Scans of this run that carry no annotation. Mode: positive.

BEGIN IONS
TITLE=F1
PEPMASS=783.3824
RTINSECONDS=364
133.0877 13
543.2913 15
661.3561 16
663.3317 18
721.3749 30
723.3563 15
779.4066 13
779.5145 11
781.3936 67
783.3811 100
END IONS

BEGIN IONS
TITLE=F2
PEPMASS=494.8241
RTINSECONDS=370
89.0604 15
133.0858 14
166.0911 3
177.1116 9
183.1761 5
227.2006 100
228.2044 15
486.3118 7
486.8100 4
494.8179 6
END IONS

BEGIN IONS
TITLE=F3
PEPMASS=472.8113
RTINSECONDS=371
89.0594 14
95.0855 2
133.0857 11
166.0909 2
177.1128 10
183.1756 7
227.2000 100
228.2036 18
232.1296 2
464.2985 2
END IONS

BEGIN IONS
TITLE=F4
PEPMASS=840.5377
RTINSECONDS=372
227.2010 5
228.2050 3
229.2082 1
639.3571 2
836.5851 4
837.5052 3
837.5898 2
838.0084 3
838.5064 1
840.5386 100
END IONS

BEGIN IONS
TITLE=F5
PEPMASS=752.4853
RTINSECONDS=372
133.0861 1
227.2009 3
228.2040 2
551.3040 2
748.5327 1
749.4528 2
749.9564 2
752.4862 100
END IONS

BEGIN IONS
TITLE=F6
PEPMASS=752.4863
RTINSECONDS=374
227.2016 3
228.2034 3
551.3069 3
752.4863 100
END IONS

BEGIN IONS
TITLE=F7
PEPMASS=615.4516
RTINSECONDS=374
89.0601 4
133.0861 5
177.1124 3
227.2010 100
228.2044 16
597.4221 19
598.4246 6
615.4510 20
END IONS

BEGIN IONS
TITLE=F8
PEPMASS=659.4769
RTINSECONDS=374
89.0601 5
133.0862 6
177.1126 3
227.2010 100
228.2045 16
641.4487 10
642.4518 4
659.4780 18
END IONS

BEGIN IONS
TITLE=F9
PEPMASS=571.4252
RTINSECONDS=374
89.0602 4
133.0859 5
177.1126 2
227.2011 100
228.2045 15
553.3951 16
554.3998 5
571.4254 9
END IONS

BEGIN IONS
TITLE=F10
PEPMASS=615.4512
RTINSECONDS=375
89.0602 4
133.0861 6
177.1122 3
227.2012 100
228.2044 16
597.4219 17
598.4241 6
615.4521 18
END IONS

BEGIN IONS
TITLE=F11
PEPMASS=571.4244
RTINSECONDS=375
89.0601 4
133.0863 4
227.2011 100
228.2043 16
553.3953 17
554.3983 6
571.4254 10
END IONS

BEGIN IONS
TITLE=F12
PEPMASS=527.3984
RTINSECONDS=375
89.0605 3
133.0867 3
227.2011 100
228.2042 17
509.3692 16
510.3729 4
527.3996 5
END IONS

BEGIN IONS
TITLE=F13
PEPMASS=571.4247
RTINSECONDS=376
89.0601 3
133.0858 4
177.1125 3
227.2009 100
228.2043 17
553.3951 21
554.3989 7
571.4252 14
END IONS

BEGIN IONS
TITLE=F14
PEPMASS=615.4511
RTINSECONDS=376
89.0600 4
133.0861 5
227.2009 100
228.2043 16
597.4217 13
598.4255 4
615.4512 14
END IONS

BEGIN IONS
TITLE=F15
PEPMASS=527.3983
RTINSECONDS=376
89.0602 2
133.0861 3
227.2009 100
228.2044 15
509.3686 17
510.3726 5
527.3980 5
END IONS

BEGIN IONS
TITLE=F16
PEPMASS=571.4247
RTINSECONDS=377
89.0602 3
133.0858 4
227.2009 100
228.2042 16
553.3951 16
554.3987 6
571.4249 11
END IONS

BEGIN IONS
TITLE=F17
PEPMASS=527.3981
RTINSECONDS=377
89.0599 3
133.0860 3
227.2010 100
228.2042 16
509.3684 18
510.3714 5
527.3990 6
END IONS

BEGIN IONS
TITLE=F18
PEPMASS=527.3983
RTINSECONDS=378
89.0603 3
133.0856 3
227.2007 100
228.2044 15
509.3685 17
510.3713 5
527.3978 6
END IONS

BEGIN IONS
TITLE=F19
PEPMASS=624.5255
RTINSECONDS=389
323.2560 100
324.2589 18
325.2626 2
540.0051 4
622.0286 51
END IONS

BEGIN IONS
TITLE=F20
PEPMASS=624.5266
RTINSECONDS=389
245.9379 2
323.2558 100
324.2590 21
477.9860 2
540.0043 4
622.0292 66
END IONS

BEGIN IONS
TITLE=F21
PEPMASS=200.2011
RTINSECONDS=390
83.0844 7
84.0912 9
87.0453 9
107.0900 9
125.0952 7
129.0966 9
155.9727 8
163.1500 11
181.1611 18
200.2038 100
END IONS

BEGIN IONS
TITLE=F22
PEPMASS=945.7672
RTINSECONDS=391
339.2197 3
345.2382 100
346.2392 19
347.2431 3
358.2355 3
640.4897 5
641.4916 7
645.5045 23
646.5061 9
647.5109 3
END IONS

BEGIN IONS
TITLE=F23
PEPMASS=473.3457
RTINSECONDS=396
81.0747 4
117.0930 6
121.0657 4
163.1516 4
204.1605 6
251.0501 4
419.2341 4
471.2650 4
471.2913 4
473.3436 100
END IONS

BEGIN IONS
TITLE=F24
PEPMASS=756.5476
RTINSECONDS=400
177.1102 14
227.2035 16
307.2611 34
325.2759 40
513.3194 14
693.3794 23
721.5047 15
753.4081 84
754.4067 54
756.5435 100
END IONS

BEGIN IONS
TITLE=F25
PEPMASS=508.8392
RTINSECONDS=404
89.0593 5
95.0861 4
133.0852 11
177.1120 4
188.1034 4
227.2014 15
255.2325 100
256.2379 23
500.3266 6
500.8272 5
END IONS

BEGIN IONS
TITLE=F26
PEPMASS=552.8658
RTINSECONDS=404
89.0590 7
117.0547 4
133.0841 8
177.1110 6
227.2003 100
228.2034 10
255.2325 77
256.2338 13
509.3744 4
552.8695 6
END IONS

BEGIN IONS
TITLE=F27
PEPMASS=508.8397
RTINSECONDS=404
89.0599 11
133.0854 11
177.1112 6
188.1016 4
211.2061 5
227.2004 19
255.2320 100
256.2358 17
500.3313 7
508.8396 7
END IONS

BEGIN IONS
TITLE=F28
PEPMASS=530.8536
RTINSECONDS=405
89.0600 11
133.0845 8
144.0784 3
177.1126 5
255.2317 100
256.2345 15
522.3399 9
522.8433 7
529.3060 8
530.8564 6
END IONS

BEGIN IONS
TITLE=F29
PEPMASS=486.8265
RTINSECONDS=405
89.0596 8
95.0861 4
133.0857 7
166.0904 3
177.1110 5
211.2053 5
255.2324 100
256.2361 15
478.3066 4
485.3089 5
END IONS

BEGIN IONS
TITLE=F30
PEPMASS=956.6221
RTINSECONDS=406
133.0858 2
255.2327 8
256.2352 7
257.2399 3
727.4045 2
952.6680 8
953.4697 1
953.5217 1
953.6686 2
956.6208 100
END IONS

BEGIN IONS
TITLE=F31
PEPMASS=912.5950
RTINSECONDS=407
133.0858 1
255.2314 7
256.2353 6
257.2351 2
683.3848 2
908.6378 7
909.4431 2
909.6429 3
912.5950 100
END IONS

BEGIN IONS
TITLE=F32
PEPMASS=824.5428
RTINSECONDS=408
255.2323 4
256.2363 4
257.2394 1
595.3285 2
820.5889 3
821.5897 2
824.5439 100
END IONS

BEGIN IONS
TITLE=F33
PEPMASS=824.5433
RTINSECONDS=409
255.2323 4
256.2353 3
257.2387 2
595.3292 2
820.5892 4
821.5955 2
824.5439 100
END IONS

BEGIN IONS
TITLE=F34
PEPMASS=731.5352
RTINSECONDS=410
89.0598 5
133.0857 6
255.2322 100
256.2357 18
713.5059 6
714.5075 2
731.5352 17
END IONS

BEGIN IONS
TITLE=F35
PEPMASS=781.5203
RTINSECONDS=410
779.5140 100
781.5204 11
END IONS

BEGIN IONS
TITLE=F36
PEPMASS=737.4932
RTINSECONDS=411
735.4874 100
737.4939 10
END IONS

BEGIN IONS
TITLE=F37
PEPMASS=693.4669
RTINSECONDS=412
691.4611 100
693.4678 10
END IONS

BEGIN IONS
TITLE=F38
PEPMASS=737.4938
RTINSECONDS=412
735.4874 100
737.4935 11
END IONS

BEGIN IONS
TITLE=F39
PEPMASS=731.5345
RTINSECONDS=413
89.0599 6
133.0857 6
177.1118 2
255.2322 100
256.2354 18
257.2388 2
713.5030 9
714.5073 3
731.5345 22
END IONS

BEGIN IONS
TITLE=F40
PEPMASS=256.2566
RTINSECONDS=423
88.0769 100
93.0685 27
97.0637 12
102.0901 30
173.1741 15
237.0264 20
END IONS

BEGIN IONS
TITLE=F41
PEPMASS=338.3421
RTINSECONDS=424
76.0388 16
114.0847 20
153.0889 15
173.1326 18
189.1644 22
225.0931 17
254.2467 18
308.2020 25
336.2444 21
338.3465 100
END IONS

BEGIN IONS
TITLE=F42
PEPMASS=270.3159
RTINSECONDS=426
85.1020 10
149.1315 6
218.1174 5
228.2360 3
229.2151 4
270.3173 100
END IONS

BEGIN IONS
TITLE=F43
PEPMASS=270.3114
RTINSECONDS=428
85.1028 100
97.1011 80
229.2313 78
251.0391 44
END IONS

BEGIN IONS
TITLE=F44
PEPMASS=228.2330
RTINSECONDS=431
227.1087 5
227.1989 28
228.2325 100
228.2745 9
END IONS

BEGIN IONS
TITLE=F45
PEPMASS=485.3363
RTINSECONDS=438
112.9194 44
117.0429 50
129.1169 41
133.0871 100
168.0609 45
199.1693 44
227.2039 51
283.2668 81
307.2628 46
311.1633 53
END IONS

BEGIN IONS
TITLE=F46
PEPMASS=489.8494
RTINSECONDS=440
89.0600 9
133.0856 10
134.0870 2
171.1373 8
177.1104 6
221.1431 3
239.2396 5
283.2635 100
284.2674 14
488.3032 9
END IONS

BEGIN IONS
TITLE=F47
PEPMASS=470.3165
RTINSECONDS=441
89.0590 5
133.0842 8
144.0803 3
166.0894 3
239.2347 4
283.2638 100
284.2664 21
285.2650 4
377.2104 4
470.3148 5
END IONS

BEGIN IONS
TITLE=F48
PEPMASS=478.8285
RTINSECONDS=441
89.0606 11
133.0859 13
177.1113 8
221.1352 4
239.2353 3
283.2630 100
284.2668 19
351.1958 2
END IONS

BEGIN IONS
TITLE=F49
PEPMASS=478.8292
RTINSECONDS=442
83.0860 3
85.0999 3
87.0442 3
89.0597 14
133.0851 16
177.1125 11
221.1391 3
239.2379 5
283.2637 100
284.2677 21
END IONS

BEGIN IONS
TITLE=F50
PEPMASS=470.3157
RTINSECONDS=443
83.0864 3
89.0601 9
133.0875 8
177.1109 4
188.1028 3
239.2404 4
283.2624 100
284.2670 21
285.2694 4
470.3137 5
END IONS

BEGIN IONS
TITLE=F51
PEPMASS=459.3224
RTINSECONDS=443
89.0602 17
95.0858 4
133.0869 22
177.1111 15
221.1410 5
239.2373 5
265.1663 3
283.2633 100
284.2648 20
457.3505 5
END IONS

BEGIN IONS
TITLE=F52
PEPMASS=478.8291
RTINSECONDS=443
89.0591 13
133.0867 22
171.1382 3
177.1123 6
239.2378 5
255.2292 4
283.2216 3
283.2635 100
284.2658 23
470.8216 3
END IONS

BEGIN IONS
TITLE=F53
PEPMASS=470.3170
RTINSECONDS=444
89.0597 5
109.1024 5
123.1184 5
133.0856 7
166.0882 6
177.1132 5
232.1302 4
239.2398 6
283.2634 100
284.2656 29
END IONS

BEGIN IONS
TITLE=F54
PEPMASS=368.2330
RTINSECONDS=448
83.0861 11
151.1444 10
174.0736 13
193.0672 11
229.9257 9
240.1097 9
283.2639 19
284.2651 10
350.2509 10
368.2295 100
END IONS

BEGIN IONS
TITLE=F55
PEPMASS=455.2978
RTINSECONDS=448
85.1028 11
93.0737 8
129.0708 8
133.0828 9
172.1384 10
172.9927 9
283.2301 12
283.2632 12
373.3235 9
455.2972 100
END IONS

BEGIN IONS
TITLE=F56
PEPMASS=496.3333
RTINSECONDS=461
89.0611 8
108.0858 7
117.0879 7
144.0777 8
283.2640 100
284.2663 25
285.2728 8
477.3764 18
494.5682 8
496.3326 36
END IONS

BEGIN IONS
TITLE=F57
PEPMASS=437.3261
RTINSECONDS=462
98.9827 13
109.0956 2
116.9966 2
121.0955 3
133.0879 3
283.1119 2
284.2674 4
314.3786 3
435.3077 6
437.3221 100
END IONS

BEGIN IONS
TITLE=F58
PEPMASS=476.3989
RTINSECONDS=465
147.1167 5
283.2650 9
309.2790 100
310.2863 31
311.2903 6
415.3434 8
459.3622 10
460.3696 7
473.3084 7
474.8258 5
END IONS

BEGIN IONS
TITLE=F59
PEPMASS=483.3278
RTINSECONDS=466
481.3501 100
END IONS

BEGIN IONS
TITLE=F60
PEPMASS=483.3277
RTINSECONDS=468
465.4316 2
480.5476 3
481.3502 100
483.3275 28
END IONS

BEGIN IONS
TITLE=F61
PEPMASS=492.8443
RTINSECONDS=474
89.0598 20
133.0851 23
171.1403 3
177.1111 11
221.1380 6
227.1980 5
267.2672 3
297.2801 9
311.2946 100
312.2984 19
END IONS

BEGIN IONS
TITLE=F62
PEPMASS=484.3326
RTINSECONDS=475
85.0989 5
89.0599 9
95.0836 5
166.0894 8
210.1118 4
267.2708 5
311.2948 100
312.2954 15
313.2917 4
481.2617 4
END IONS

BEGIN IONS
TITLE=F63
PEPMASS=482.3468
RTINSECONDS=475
85.1024 4
89.0582 6
133.0855 5
221.1336 3
227.2017 3
267.2657 3
311.2956 100
312.2983 19
313.2961 3
480.3000 6
END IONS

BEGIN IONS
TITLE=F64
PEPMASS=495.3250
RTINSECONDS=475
89.0600 17
133.0858 19
155.0983 3
177.1116 16
221.1388 4
265.1659 2
311.2947 90
312.2973 22
313.3000 3
495.3232 100
END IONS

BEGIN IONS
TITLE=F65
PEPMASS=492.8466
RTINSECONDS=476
85.1019 3
89.0599 18
133.0856 18
155.1026 3
177.1121 12
221.1377 3
267.2673 4
297.2761 3
311.2949 100
312.2986 21
END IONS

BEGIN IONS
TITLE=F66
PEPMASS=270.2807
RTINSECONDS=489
154.0691 8
270.2787 100
END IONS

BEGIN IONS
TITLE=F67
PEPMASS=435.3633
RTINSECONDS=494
98.9853 31
159.0031 3
195.0036 3
267.1651 5
311.2935 100
312.2968 10
318.3424 3
417.3650 12
418.3600 6
433.3024 4
END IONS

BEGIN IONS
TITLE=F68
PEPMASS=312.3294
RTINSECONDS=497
125.0956 6
177.0946 7
181.1569 9
269.3030 8
270.2773 6
296.2752 5
310.3031 7
312.3279 100
END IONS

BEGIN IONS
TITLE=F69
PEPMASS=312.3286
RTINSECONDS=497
81.0682 10
150.1381 6
174.1037 8
179.1806 7
199.0943 7
209.1011 7
223.0572 8
296.0885 11
297.8453 8
312.3257 100
END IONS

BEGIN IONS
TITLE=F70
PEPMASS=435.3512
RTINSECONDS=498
98.9844 100
116.9932 17
174.9036 5
225.1187 6
228.9963 5
231.0153 6
249.0067 12
267.1663 7
283.2677 11
433.2935 7
END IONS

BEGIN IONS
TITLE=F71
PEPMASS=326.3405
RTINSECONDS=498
85.1012 77
88.0769 77
138.1369 65
173.1506 65
174.1313 83
187.2236 95
279.8961 80
281.1484 68
286.3309 100
324.3283 85
END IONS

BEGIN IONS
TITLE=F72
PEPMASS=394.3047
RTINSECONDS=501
81.0670 10
83.0869 12
109.1003 100
110.1046 11
149.0201 13
150.0252 21
164.1170 11
178.1655 14
199.1776 11
340.8287 10
END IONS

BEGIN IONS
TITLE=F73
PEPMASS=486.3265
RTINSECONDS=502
138.1044 11
199.1678 30
255.2360 18
283.2608 11
313.2668 11
473.3275 13
483.3262 16
483.3683 100
484.3746 54
484.5226 12
END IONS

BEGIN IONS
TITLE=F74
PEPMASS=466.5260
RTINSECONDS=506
130.0720 11
133.0865 12
149.1345 9
151.1145 10
227.1760 10
227.1998 17
228.2061 10
341.1821 10
464.8102 10
466.5316 100
END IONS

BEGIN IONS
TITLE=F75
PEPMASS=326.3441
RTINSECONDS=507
84.0801 6
186.2267 11
215.1781 5
233.9000 5
262.8878 5
280.1186 8
284.2921 100
285.2943 18
326.3421 61
END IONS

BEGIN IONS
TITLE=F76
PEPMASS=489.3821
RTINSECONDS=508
89.0586 5
98.8612 5
311.2966 100
312.2991 33
338.3362 5
339.2964 6
339.3256 14
486.3532 8
487.3258 11
487.3634 9
END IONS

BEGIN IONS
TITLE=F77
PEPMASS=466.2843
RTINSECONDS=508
117.0899 56
125.0973 68
126.0205 53
159.1172 100
197.9972 68
227.2067 74
228.2067 100
299.0632 51
405.3948 53
444.2413 70
END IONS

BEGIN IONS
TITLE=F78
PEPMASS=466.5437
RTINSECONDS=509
126.0252 61
189.1307 64
227.2009 39
242.2829 44
288.1292 36
299.1579 39
313.2928 41
333.1811 42
346.7193 53
464.3013 100
END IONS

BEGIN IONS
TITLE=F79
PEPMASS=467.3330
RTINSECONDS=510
87.0434 14
126.0223 40
192.1476 17
225.0383 10
227.2002 30
242.2864 13
342.2873 11
344.1821 10
465.4297 11
467.3394 100
END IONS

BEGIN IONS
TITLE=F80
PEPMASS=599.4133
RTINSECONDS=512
87.0446 6
117.0906 4
137.1318 4
151.1596 4
157.1245 3
579.4934 5
596.5150 6
596.5997 4
597.4429 5
599.4120 100
END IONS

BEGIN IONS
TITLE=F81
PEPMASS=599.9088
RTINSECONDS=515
87.0432 10
95.0839 4
173.1607 5
177.1124 6
227.2001 100
228.2028 19
255.2316 5
279.2251 5
293.2029 4
597.4362 8
END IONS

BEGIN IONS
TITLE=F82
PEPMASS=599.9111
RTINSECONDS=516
87.0448 5
183.1739 4
227.2010 100
228.2054 15
323.7213 4
434.9146 4
476.0081 4
596.4089 5
597.4296 4
597.5219 8
END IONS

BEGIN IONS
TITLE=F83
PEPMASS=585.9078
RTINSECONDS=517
89.0582 9
133.0873 16
227.2009 100
228.2043 25
255.2292 10
283.2683 6
558.0187 9
582.4049 7
583.3989 8
585.9077 16
END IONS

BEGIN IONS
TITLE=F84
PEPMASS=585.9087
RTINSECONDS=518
133.0863 4
137.1307 4
199.1370 4
227.2025 100
228.1971 5
229.2106 6
255.2420 4
558.0277 6
583.4119 11
585.9085 26
END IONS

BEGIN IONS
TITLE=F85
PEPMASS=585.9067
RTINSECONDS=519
116.0736 5
199.1705 6
227.1996 100
228.2018 25
255.2301 8
558.0226 6
577.4184 6
583.4081 6
583.4393 7
585.9109 31
END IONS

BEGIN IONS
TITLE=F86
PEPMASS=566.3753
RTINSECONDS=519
89.0604 5
183.1778 7
227.2009 100
228.2072 6
229.2125 5
255.2364 6
265.2505 5
282.2753 7
283.2641 5
566.3759 85
END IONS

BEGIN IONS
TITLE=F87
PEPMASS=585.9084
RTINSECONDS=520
89.0600 7
109.1043 8
171.1414 7
199.1669 15
227.1998 100
228.2051 18
255.2303 10
582.8718 8
583.4377 10
585.9089 36
END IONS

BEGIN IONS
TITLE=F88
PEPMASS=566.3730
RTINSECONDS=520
117.0900 3
199.1644 5
227.2003 46
228.2028 16
255.2338 4
282.2784 3
283.2656 4
310.3052 3
564.4037 8
566.3724 100
END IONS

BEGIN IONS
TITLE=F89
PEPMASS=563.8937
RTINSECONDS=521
227.2014 100
228.2055 7
229.2059 8
282.2820 18
283.2670 8
299.3046 7
310.3083 17
561.3239 14
562.3232 8
563.8914 16
END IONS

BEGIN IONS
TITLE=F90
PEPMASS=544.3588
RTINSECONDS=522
133.0805 5
183.1719 6
199.1707 6
227.2028 51
228.2006 7
255.2400 7
256.2338 4
541.4095 7
541.5526 5
544.3607 100
END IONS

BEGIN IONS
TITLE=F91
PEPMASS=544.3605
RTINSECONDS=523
87.0506 5
149.1342 6
171.1366 5
227.2002 36
248.1646 5
255.2323 7
302.2068 5
541.3844 5
541.8790 6
544.3618 100
END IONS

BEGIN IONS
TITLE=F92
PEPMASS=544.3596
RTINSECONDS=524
135.0544 3
183.1713 3
195.8262 3
215.1266 3
227.2014 26
228.2126 3
345.2275 3
355.2414 4
402.2259 3
544.3602 100
END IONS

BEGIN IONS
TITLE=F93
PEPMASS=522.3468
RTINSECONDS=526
89.0583 6
99.0789 6
118.0812 7
190.8972 10
227.0419 8
227.2038 17
241.0811 7
300.2199 7
520.3627 7
522.3472 100
END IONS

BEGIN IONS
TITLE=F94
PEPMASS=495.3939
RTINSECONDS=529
98.9846 100
113.1336 7
116.9953 5
127.1493 6
229.0527 5
267.1735 19
268.1844 4
435.3596 22
436.3584 11
457.3453 15
END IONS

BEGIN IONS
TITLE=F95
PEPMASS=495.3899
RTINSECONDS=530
98.9845 100
116.9956 9
267.1717 26
268.1735 3
283.1763 4
285.1750 3
435.3561 22
436.3636 7
457.3395 10
492.5519 3
END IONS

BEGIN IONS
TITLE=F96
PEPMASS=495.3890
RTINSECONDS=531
87.0459 4
98.9846 100
116.9930 4
177.1127 3
205.1024 3
267.1739 13
268.1801 3
435.3620 23
436.3696 4
457.3505 9
END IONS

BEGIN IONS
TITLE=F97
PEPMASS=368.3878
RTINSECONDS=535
121.0999 7
144.1412 7
159.1629 11
181.1235 6
212.2014 8
241.2360 6
275.1507 6
349.3621 10
366.3763 29
368.3916 100
END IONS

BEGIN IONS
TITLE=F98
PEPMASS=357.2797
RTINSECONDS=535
95.0845 10
149.1298 10
161.0935 7
161.1362 7
201.1590 7
248.1740 8
249.1877 8
275.2026 8
321.2465 7
357.2748 100
END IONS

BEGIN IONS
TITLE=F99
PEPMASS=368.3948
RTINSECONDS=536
117.0932 36
170.1566 28
268.2574 40
331.3380 28
366.1971 29
366.3743 100
END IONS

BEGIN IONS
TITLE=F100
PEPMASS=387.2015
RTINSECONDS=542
146.9881 10
178.1201 15
182.1631 12
331.3459 7
341.1955 16
342.7755 9
371.2278 11
385.2652 16
385.2967 12
387.1996 100
END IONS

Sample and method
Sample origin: Homo sapiens
Instrument: maXis impact HD
Study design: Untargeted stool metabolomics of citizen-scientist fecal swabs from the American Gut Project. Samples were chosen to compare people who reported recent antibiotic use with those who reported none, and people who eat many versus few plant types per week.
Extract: 90% ethanol-water
Material: stool (fecal swab)
Method: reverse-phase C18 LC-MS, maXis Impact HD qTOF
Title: American Gut Phase 1 - Metabolomics
Keywords: human, stool, fecal, metabolome
